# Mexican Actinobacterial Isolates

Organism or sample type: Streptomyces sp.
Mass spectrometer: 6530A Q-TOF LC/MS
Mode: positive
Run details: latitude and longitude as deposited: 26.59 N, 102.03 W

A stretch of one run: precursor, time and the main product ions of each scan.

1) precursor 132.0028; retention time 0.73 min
strong (>30%): 132.002 90.980 90.903 88.006 72.937
medium (5-30%): 87.040

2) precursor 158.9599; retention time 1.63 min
strong (>30%): 116.975 95.971 95.051 55.051
medium (5-30%): 97.963

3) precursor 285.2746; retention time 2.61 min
strong (>30%): 97.065 69.066 55.053
medium (5-30%): 169.988

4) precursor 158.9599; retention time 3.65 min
strong (>30%): 140.950 116.973 108.959
medium (5-30%): 139.979 99.930

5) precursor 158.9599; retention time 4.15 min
strong (>30%): 116.975 72.936
medium (5-30%): 140.957 117.979 55.935
weak (<5%): 117.020

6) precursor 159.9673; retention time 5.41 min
strong (>30%): 97.968
medium (5-30%): 95.087 85.944 74.950 56.942
weak (<5%): 141.966

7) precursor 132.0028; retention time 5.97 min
strong (>30%): 90.975 51.939
medium (5-30%): 113.961 88.014

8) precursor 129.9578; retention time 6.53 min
strong (>30%): 93.936 88.933
medium (5-30%): 114.930 72.940

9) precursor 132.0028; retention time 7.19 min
strong (>30%): 96.937
medium (5-30%): 95.948 90.977 88.015 86.864

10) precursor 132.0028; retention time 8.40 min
strong (>30%): 88.011
medium (5-30%): 132.003 62.985
weak (<5%): 72.933

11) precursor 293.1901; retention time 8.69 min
strong (>30%): 261.054 260.050 214.054 212.076 184.078
medium (5-30%): 228.145 146.006 84.955 57.068
weak (<5%): 260.826 213.094

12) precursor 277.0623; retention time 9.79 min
strong (>30%): 260.046 231.056
medium (5-30%): 242.037 234.035 218.050 216.123 216.020 185.076 179.104 164.011

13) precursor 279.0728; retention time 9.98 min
strong (>30%): 261.073 185.073
medium (5-30%): 262.039 217.033 187.090 170.222

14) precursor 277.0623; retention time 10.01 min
strong (>30%): 231.055 216.032
medium (5-30%): 259.043 239.786 234.045 231.202 217.933 212.087 188.025 185.066 184.054 173.831
weak (<5%): 211.798

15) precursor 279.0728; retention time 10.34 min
strong (>30%): 261.067 218.060
medium (5-30%): 231.006 201.061 149.016
weak (<5%): 216.024 184.954

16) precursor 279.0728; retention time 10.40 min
strong (>30%): 261.063 217.047 203.101 190.031 185.065
medium (5-30%): 243.059 218.043 213.066 203.014 183.912 150.912 61.009
weak (<5%): 149.013

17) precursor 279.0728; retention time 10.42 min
strong (>30%): 261.070
medium (5-30%): 217.032 201.083
weak (<5%): 157.065

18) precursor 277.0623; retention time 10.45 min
strong (>30%): 231.063 154.060
medium (5-30%): 234.055 218.049 216.032 215.029 201.056 154.095 135.987 135.966

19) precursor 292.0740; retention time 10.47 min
strong (>30%): 260.043 247.045
medium (5-30%): 277.055 275.730 227.066 212.073 186.074
weak (<5%): 278.008

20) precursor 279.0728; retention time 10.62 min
strong (>30%): 261.071 217.037
medium (5-30%): 262.238 243.048 231.015 213.063 143.054 61.007
weak (<5%): 248.222 220.001 218.883 172.076 152.931 149.024

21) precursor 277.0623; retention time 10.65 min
strong (>30%): 218.054 216.031 215.029 185.068
medium (5-30%): 260.035 234.036 227.069
weak (<5%): 231.059

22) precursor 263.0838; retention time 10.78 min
strong (>30%): 230.051
medium (5-30%): 245.068 229.046 199.085 183.092 157.071
weak (<5%): 230.239 229.814 159.038

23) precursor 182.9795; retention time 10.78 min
strong (>30%): 97.969 96.935
medium (5-30%): 137.959 67.058

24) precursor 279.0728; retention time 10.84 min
strong (>30%): 261.067
medium (5-30%): 233.076 220.025 217.056 149.014 147.054 142.055
weak (<5%): 254.811 218.056

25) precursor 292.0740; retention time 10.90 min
strong (>30%): 260.049 212.078 187.026
medium (5-30%): 278.870 277.315 277.054 261.850 230.034 216.027 183.080 114.007
weak (<5%): 242.182

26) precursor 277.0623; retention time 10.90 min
strong (>30%): 231.050 216.041 190.028
medium (5-30%): 259.047 232.105 209.031

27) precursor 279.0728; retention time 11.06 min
strong (>30%): 264.052 261.065 233.065 218.046 175.033
medium (5-30%): 232.053 202.096 71.093
weak (<5%): 261.186 218.860

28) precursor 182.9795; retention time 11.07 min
strong (>30%): 113.024 97.965
medium (5-30%): 139.183 137.970

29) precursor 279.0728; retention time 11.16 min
strong (>30%): 261.067 217.047
medium (5-30%): 246.041 218.021 201.058 189.044 171.092
weak (<5%): 233.072

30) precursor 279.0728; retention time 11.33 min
strong (>30%): 231.022 218.047
medium (5-30%): 261.069 219.012 217.041 203.018 173.060 171.051 157.075
weak (<5%): 261.836 220.015
